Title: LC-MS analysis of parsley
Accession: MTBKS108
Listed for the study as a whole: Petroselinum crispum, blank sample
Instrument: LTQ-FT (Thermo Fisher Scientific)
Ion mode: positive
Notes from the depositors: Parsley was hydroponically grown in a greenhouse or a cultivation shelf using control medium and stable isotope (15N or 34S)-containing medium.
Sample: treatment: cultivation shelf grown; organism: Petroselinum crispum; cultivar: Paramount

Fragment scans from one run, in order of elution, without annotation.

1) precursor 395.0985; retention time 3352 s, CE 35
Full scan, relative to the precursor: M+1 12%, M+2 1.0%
<x>119.0105 126.9580 146.9156 165.0379 231.1088 291.0759 377.1357</x>
<ab>5 3 100 4 8 12 13</ab>

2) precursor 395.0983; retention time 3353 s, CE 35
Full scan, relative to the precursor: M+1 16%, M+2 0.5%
<x>118.9213 126.9729 146.9430 164.9819 212.9722 231.0850 291.1131 377.1407</x>
<ab>4 3 100 4 2 8 12 12</ab>

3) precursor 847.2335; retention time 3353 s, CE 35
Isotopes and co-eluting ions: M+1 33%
<x>255.0626 395.1877 417.1610 435.1608 444.5374 453.0020 518.9410 524.9272 541.2302 581.1398 611.7854 703.0419 803.3395 829.2256</x>
<ab>18 100 31 14 10 19 15 22 11 14 10 14 11 34</ab>

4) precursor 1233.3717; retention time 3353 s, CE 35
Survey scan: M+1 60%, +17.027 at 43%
<x>773.5734</x>
<ab>100</ab>

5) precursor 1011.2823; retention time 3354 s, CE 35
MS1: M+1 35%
<x>745.6113 895.2323 992.9579</x>
<ab>100 53 61</ab>

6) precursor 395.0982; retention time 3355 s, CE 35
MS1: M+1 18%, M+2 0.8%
<x>118.9281 126.9823 146.9184 165.0097 231.0201 273.1179 291.0753 377.1700</x>
<ab>4 3 100 4 9 2 12 14</ab>

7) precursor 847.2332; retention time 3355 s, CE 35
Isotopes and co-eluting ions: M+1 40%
<x>255.2534 290.9697 376.8309 395.2913 417.1689 436.9481 453.1667 482.8575 525.5869 541.2739 660.7252 665.1691 689.2121 829.5752</x>
<ab>27 22 33 74 35 16 100 21 16 74 23 19 19 35</ab>

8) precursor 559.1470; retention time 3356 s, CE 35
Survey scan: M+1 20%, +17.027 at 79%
<x>240.0243 265.0984 275.8723 310.1101 311.1226 395.3789 409.4127 419.2827 433.1565 479.4123 492.4214 540.6152 541.4265 542.6238</x>
<ab>10 10 12 14 10 10 13 10 10 17 15 100 34 18</ab>

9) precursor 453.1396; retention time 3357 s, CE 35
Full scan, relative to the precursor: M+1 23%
<x>146.9179 165.0314 187.0382 231.0961 255.0857 271.1613 273.1392 289.0399 291.1363 309.1073 351.1869 417.1880 435.1455</x>
<ab>100 5 5 7 6 7 3 4 65 15 11 6 13</ab>

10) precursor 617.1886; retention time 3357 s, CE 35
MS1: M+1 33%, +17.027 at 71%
<x>228.2149 315.2744 330.0541 338.3295 341.0485 420.2320 466.3517 469.5009 545.0995 553.1194 569.9161 584.6537 598.8314 599.4880</x>
<ab>51 54 40 29 55 29 35 38 32 35 35 29 100 83</ab>

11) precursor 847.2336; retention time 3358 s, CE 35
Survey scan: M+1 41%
<x>271.3244 291.2028 395.1313 435.3771 453.1896 541.2715 599.0829 646.9402 665.5496 682.3443 683.2493 685.1271 811.5764 829.1520</x>
<ab>7 16 100 10 67 38 14 8 8 7 15 16 6 26</ab>

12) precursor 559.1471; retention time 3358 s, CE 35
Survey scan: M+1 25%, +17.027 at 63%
<x>200.9391 340.2918 384.3083 405.4072 424.3015 439.1343 477.2184 483.2503 484.9020 485.9413 498.4070 523.4150 541.0688 550.2811</x>
<ab>26 22 26 20 18 20 100 28 46 18 22 50 80 18</ab>

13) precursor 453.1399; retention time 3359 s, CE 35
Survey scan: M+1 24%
<x>144.9676 146.9152 165.0976 187.0551 231.0382 255.1478 271.0806 273.1610 289.0585 291.1339 309.1709 351.2180 417.2128 435.1881</x>
<ab>2 100 4 4 6 6 10 3 3 61 15 12 5 11</ab>

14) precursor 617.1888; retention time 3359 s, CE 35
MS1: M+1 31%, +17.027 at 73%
<x>309.1716 424.3215 598.3794</x>
<ab>63 100 100</ab>

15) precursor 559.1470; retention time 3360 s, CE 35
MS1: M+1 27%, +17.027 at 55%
<x>256.2735 274.3300 304.1674 360.0630 387.2145 413.4539 434.4617 480.4537 541.3010</x>
<ab>25 36 17 19 17 14 28 17 100</ab>

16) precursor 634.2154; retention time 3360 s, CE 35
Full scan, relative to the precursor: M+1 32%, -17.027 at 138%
<x>194.9854 313.3677 614.9616</x>
<ab>100 75 74</ab>

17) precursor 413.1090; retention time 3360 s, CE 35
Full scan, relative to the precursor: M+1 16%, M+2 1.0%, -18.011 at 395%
<x>146.9866 377.1255 395.2874</x>
<ab>5 2 100</ab>

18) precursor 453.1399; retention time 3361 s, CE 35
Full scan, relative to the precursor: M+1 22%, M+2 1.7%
<x>144.8732 146.9071 165.0367 187.0275 231.0842 255.0329 270.9643 289.0837 291.0918 309.0615 351.2065 417.1279 435.1227</x>
<ab>2 100 5 4 6 7 5 4 66 15 13 6 11</ab>

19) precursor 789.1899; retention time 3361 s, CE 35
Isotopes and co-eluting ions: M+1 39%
<x>231.1249 255.1415 273.1354 359.0460 377.1735 395.1959 425.0860 541.2072 607.2607 625.2580 685.2205 727.1358 753.2324 771.2295</x>
<ab>15 12 9 8 16 100 24 23 31 18 27 36 62 31</ab>

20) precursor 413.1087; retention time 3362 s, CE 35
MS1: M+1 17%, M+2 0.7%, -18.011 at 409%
<x>146.9789 230.9727 394.4517 395.1596</x>
<ab>7 2 29 100</ab>

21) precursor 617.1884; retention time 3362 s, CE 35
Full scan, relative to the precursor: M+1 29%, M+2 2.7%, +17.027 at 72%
<x>348.8246 389.2899 391.0460 404.3225 453.4395 530.4512 554.7211 598.6816</x>
<ab>16 10 12 12 23 17 12 100</ab>

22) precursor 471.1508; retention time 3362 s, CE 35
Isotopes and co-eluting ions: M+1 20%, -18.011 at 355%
<x>270.7119 289.2299 307.3597 343.3866 435.0656 452.4376 453.1860</x>
<ab>5 4 2 3 3 19 100</ab>

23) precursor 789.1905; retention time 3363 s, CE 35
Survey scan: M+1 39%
<x>231.0063 255.0872 273.1790 359.1785 377.1094 395.1262 425.1547 541.0829 607.2010 625.2343 685.2747 727.2252 753.1136 771.0921</x>
<ab>13 13 9 7 17 100 22 22 30 21 25 36 62 33</ab>

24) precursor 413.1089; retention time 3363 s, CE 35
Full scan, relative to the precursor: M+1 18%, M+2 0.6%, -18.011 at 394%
<x>147.0863 283.0287 301.2357 377.2155 395.2571</x>
<ab>3 3 2 5 100</ab>

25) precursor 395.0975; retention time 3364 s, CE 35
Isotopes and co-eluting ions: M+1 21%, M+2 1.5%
<x>119.0394 126.9649 146.9169 148.0394 164.9751 230.9617 291.1683 377.1826</x>
<ab>5 3 100 3 4 6 11 13</ab>

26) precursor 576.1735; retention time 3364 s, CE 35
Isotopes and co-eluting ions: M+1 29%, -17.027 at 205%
<x>383.2397 395.1228 421.3454 455.3368 557.3707 558.8793</x>
<ab>11 100 8 5 8 15</ab>

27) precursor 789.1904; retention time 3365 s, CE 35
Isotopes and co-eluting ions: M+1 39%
<x>231.0655 255.1548 273.1476 359.0206 377.1902 395.1320 425.0616 541.1462 607.2173 625.2311 685.2952 727.1378 753.1287 771.2524</x>
<ab>15 12 7 8 14 100 25 18 33 23 25 35 60 27</ab>

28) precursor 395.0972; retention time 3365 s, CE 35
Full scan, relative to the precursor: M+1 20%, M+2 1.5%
<x>118.9786 127.0123 146.9417 148.0149 165.0072 231.0897 291.0891 377.1382</x>
<ab>5 3 100 2 3 7 12 13</ab>

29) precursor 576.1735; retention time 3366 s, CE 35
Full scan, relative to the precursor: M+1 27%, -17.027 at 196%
<x>395.0513 503.5894 557.4109 558.1050</x>
<ab>100 11 20 34</ab>

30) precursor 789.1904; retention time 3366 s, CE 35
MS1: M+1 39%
<x>231.0261 255.1292 273.1708 377.1664 395.1999 425.0597 541.1288 607.2081 625.2198 685.2578 703.1245 727.1746 753.2425 771.1202</x>
<ab>12 9 7 15 100 16 22 23 17 17 9 25 51 25</ab>

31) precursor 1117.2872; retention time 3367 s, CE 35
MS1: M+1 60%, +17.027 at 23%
<x>1094.4370</x>
<ab>100</ab>

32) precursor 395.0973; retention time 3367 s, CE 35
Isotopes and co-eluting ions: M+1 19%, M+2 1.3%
<x>118.9496 127.0190 146.9181 148.0457 164.9887 231.0551 291.1052 377.1431</x>
<ab>5 3 100 4 3 6 11 12</ab>

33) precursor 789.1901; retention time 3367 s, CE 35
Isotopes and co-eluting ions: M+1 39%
<x>231.0510 255.1682 273.1122 377.1294 395.1229 425.1573 541.1528 607.1252 625.1437 685.3234 703.2589 727.2717 753.1353 771.2132</x>
<ab>11 10 7 14 100 17 19 24 16 17 6 29 53 25</ab>

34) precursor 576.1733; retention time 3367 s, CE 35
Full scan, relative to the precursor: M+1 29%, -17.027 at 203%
<x>308.5587 310.2511 395.1061 465.6049</x>
<ab>10 10 100 10</ab>

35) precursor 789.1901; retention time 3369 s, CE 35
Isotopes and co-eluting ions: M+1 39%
<x>231.0974 255.0754 273.1874 359.1222 377.1221 395.1358 425.1346 541.1229 607.2238 625.1863 685.3075 727.2863 753.1079 771.3058</x>
<ab>12 11 7 7 14 100 20 20 28 20 20 30 53 24</ab>

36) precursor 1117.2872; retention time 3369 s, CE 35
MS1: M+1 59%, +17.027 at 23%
<x>1019.7230</x>
<ab>100</ab>

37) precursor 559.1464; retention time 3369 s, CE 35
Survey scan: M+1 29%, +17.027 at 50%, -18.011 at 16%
<x>310.6912 395.1616 419.1418 513.7309 541.6313</x>
<ab>38 50 32 28 100</ab>

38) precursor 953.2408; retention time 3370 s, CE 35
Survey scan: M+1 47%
<x>395.3459</x>
<ab>100</ab>

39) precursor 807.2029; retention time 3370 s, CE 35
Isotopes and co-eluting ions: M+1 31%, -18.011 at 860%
<x>253.3040 271.1733 433.4104 443.4415 519.2936 549.2791 559.4548 612.4283 625.5789 721.4116 774.2990 775.4819 788.7537 789.5117</x>
<ab>13 79 11 11 100 11 37 24 17 13 79 25 41 14</ab>

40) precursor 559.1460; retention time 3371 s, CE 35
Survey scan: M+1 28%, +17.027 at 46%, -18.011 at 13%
<x>290.7475 303.3073 353.3863 426.3105 440.4985 457.3415 524.0059 542.3438</x>
<ab>50 46 38 54 39 39 46 100</ab>

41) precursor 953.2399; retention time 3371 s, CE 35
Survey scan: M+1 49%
<x>395.2440 667.1850 877.6689</x>
<ab>100 70 63</ab>

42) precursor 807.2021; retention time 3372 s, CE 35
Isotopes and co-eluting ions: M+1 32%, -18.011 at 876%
<x>271.1351 395.1836 406.3975 433.3261 519.2178 539.0858 541.2864 559.2421 611.3775 612.3032 643.7369 774.1906 788.5821 789.2092</x>
<ab>76 17 8 13 100 8 9 16 7 22 8 34 11 50</ab>

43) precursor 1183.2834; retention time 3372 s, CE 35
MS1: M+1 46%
<x>382.8293 395.1796 449.3139 541.0787 607.3486 753.3036 789.2184 934.5220 935.2305 1001.2314 1043.5081 1139.2749 1147.5090 1165.2183</x>
<ab>14 100 19 40 25 27 54 18 97 17 16 54 16 18</ab>

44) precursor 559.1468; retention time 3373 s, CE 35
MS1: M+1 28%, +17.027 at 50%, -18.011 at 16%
<x>223.0865 438.2970 513.2869 524.3766 542.2360</x>
<ab>76 62 63 100 77</ab>

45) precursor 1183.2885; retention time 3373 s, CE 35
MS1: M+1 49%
<x>377.0738 395.3105 487.3517 541.3591 624.8625 643.1223 649.1071 735.4062 789.0366 789.6631 917.3699 1079.6776 1097.2903 1165.4927</x>
<ab>15 100 14 33 20 21 15 10 89 15 13 13 48 23</ab>

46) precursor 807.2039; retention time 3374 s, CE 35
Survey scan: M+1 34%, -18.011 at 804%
<x>271.0818 302.2720 304.8855 396.9406 433.2262 519.1314 549.1349 559.2013 571.1759 727.4855 763.2934 774.5240 775.4828 789.2833</x>
<ab>79 11 6 4 17 100 5 5 6 7 5 16 21 74</ab>

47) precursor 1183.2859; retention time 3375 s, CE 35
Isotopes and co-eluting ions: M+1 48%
<x>377.1859 395.2212 541.3212 789.0991 833.1450 897.6321 899.1230 1097.1313 1097.7791 1139.2258 1147.5579</x>
<ab>19 100 52 18 8 11 26 56 9 8 10</ab>

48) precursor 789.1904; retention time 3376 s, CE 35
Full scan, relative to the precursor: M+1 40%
<x>231.0799 377.0510 378.1140 395.2390 396.1702 425.1880 426.1799 542.2520 608.0846 626.2339 686.1627 728.1840 754.1496 772.1856</x>
<ab>19 16 18 100 85 17 15 28 30 24 34 54 89 55</ab>

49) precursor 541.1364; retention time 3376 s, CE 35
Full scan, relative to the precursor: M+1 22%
<x>187.0537 199.1388 211.0318 213.0854 227.0471 229.0619 231.0081 255.0629 273.1625 359.0736 377.1699 437.2333 495.2775 523.2247</x>
<ab>13 9 16 19 16 22 100 64 52 34 98 11 9 17</ab>

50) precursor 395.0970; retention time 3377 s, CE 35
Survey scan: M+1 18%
<x>118.9260 127.0313 146.9385 165.0147 231.0332 273.1667 291.1075 377.1411</x>
<ab>4 2 100 5 9 2 13 13</ab>

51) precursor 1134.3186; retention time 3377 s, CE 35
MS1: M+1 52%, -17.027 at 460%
<x>1133.5337</x>
<ab>100</ab>

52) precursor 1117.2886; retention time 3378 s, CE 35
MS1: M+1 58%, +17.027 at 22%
<x>617.3784 966.4351</x>
<ab>98 100</ab>

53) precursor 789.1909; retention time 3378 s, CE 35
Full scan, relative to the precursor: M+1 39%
<x>231.0797 255.1114 378.1769 395.1668 396.1601 424.9775 542.2402 607.3492 608.2719 626.2563 686.3309 728.2157 754.1358 772.1054</x>
<ab>16 18 15 100 99 19 28 18 36 25 29 50 96 58</ab>

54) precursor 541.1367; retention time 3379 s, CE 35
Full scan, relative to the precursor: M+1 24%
<x>184.9614 187.0389 211.1351 213.0462 227.1864 229.0351 231.0475 255.0164 273.1483 341.1593 359.0393 377.1913 437.2510 523.2123</x>
<ab>6 13 16 14 9 15 83 58 32 13 28 100 11 19</ab>

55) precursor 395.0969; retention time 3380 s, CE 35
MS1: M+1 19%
<x>118.9371 126.9922 146.9103 165.0237 231.0557 273.1371 291.1034 377.1541</x>
<ab>4 3 100 5 10 2 12 11</ab>

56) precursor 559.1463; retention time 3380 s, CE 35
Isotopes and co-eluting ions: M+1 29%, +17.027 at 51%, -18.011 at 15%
<x>197.1628 395.0834 490.4556 508.4732 514.2762 541.3341</x>
<ab>37 57 43 40 40 100</ab>

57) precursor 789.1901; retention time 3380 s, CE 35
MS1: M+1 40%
<x>377.0173 378.1499 395.1455 396.1190 425.1135 542.1991 608.1593 626.2145 686.1137 704.0762 728.1826 754.1279 755.2551 772.0728</x>
<ab>13 15 100 77 11 28 26 17 25 11 38 71 18 44</ab>

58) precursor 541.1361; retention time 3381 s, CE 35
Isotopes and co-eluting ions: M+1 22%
<x>165.1232 187.0270 211.0077 213.0983 227.0955 229.1313 231.0502 255.0774 273.0424 358.9829 377.2313 437.1357 495.2261 523.1778</x>
<ab>7 11 9 16 15 26 81 66 41 25 100 11 10 14</ab>

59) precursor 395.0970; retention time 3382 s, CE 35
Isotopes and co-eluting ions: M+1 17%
<x>119.0251 127.0008 146.9163 165.0449 231.0822 291.1436 377.2419</x>
<ab>4 3 100 5 10 13 12</ab>

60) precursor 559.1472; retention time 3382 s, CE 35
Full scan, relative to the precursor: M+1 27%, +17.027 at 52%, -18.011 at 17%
<x>263.1380 293.0533 310.3698 384.3360 438.5070 453.1528 514.1275 522.1252 540.7980 541.4323 542.4118</x>
<ab>30 91 42 29 29 30 55 29 100 58 39</ab>
